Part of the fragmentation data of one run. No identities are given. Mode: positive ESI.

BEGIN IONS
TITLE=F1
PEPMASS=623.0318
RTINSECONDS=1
623.031 999
559.017 35
558.015 293
541.008 105
540.004 967
478.987 40
477.986 392
475.990 205
457.977 53
455.983 194
415.966 129
413.970 131
395.959 41
393.964 213
373.958 41
353.947 48
351.952 91
333.940 39
331.944 121
291.927 37
290.915 38
289.932 66
287.934 37
END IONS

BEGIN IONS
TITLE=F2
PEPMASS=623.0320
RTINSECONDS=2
623.032 999
558.016 302
541.006 97
540.004 883
477.987 331
475.991 190
457.978 61
455.984 162
415.967 131
413.971 128
393.964 195
353.947 39
351.951 77
331.945 114
290.915 41
289.932 57
269.924 44
END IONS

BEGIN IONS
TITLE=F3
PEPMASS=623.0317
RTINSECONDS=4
623.031 999
558.015 304
541.007 104
540.004 933
478.983 42
477.986 367
475.990 222
457.978 65
455.983 193
415.967 129
413.971 140
395.962 43
393.964 216
353.947 42
351.951 83
333.940 43
331.945 115
311.936 36
291.928 41
290.915 44
289.932 63
287.936 37
269.924 47
125.965 39
END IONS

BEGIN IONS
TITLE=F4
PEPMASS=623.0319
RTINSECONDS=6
623.031 999
558.015 306
541.006 99
540.004 875
478.986 38
477.986 359
475.990 191
457.979 54
455.983 183
415.966 117
413.971 126
395.959 43
393.964 190
373.958 42
353.947 44
351.952 84
333.940 37
331.944 112
291.928 35
289.932 57
287.935 35
269.922 37
END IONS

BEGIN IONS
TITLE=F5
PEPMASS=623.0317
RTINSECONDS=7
623.031 999
558.015 301
541.007 111
540.004 903
477.985 387
475.991 195
457.979 64
455.982 193
415.966 132
413.972 136
395.961 40
393.964 207
373.957 40
353.947 51
351.951 88
333.939 40
331.945 122
329.948 41
311.938 38
291.927 45
290.916 38
289.932 70
287.936 38
269.923 43
END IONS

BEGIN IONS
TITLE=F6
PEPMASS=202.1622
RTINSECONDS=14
202.162 382
146.094 19
128.080 15
123.090 41
103.065 28
102.062 999
95.056 20
85.055 17
85.033 138
84.049 138
81.038 68
72.903 16
END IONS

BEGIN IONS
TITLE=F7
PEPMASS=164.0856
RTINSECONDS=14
164.085 535
123.055 74
121.061 52
120.056 69
107.046 65
94.035 999
93.027 168
91.023 54
END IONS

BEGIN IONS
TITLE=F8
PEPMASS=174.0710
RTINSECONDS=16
174.071 999
172.055 43
160.051 17
159.046 226
158.039 33
157.066 27
156.059 31
155.039 8
147.077 9
146.072 96
146.035 8
145.065 28
144.057 82
143.051 8
142.043 10
141.035 10
132.053 22
132.031 8
131.048 274
131.024 16
130.040 123
129.047 9
128.036 21
117.035 9
103.026 13
91.024 14
86.065 8
79.021 10
END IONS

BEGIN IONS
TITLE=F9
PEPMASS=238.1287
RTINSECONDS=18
194.102 26
193.066 36
179.106 48
178.103 361
178.069 29
166.027 41
165.070 26
163.077 133
162.034 36
161.037 59
152.056 86
151.053 999
148.088 71
148.052 48
148.015 26
147.081 32
137.035 28
136.027 56
135.055 54
135.019 82
134.044 51
133.040 196
123.055 26
121.039 147
119.058 32
105.041 110
103.027 35
91.024 41
END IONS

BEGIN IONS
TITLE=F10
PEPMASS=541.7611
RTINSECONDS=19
439.221 155
423.218 125
407.187 147
390.180 153
389.176 569
380.174 458
352.178 182
324.145 104
308.118 121
306.135 308
298.144 114
296.151 101
295.153 148
243.098 208
223.091 374
220.117 182
215.101 473
213.106 256
195.094 358
187.104 113
170.075 386
158.061 128
151.071 105
150.068 859
140.047 904
120.055 147
112.048 999
70.031 117
END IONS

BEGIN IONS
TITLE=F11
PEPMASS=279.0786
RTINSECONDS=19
279.078 100
214.102 32
213.096 176
206.024 19
205.030 33
204.026 462
188.010 15
187.016 25
186.014 248
157.986 14
156.992 24
155.989 412
133.042 18
125.064 44
125.046 29
124.061 999
123.052 55
122.045 87
110.033 34
109.019 33
108.016 623
107.032 26
105.041 24
95.031 43
93.025 34
92.019 237
81.013 17
65.003 18
END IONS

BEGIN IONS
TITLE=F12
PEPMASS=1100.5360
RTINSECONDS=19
1100.526 249
1098.519 999
1084.531 134
1083.530 330
1082.523 546
967.461 103
939.428 89
840.417 101
703.345 69
547.258 86
546.254 297
503.225 185
421.189 237
420.187 935
389.175 138
381.178 184
380.174 853
352.179 189
326.141 88
306.134 207
243.098 352
223.092 137
215.101 139
213.107 122
195.094 187
150.068 279
140.047 226
112.048 75
END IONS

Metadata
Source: Lyngbya semiplena
MS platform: impact HD
Study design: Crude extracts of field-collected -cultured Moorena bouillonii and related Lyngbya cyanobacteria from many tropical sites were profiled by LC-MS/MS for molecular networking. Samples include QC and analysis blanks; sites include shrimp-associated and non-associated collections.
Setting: Panama
Extract: dichloromethane-methanol (2:1)
Material: cyanobacterial biomass
Study: Moorena bouillonii extracts
Accession: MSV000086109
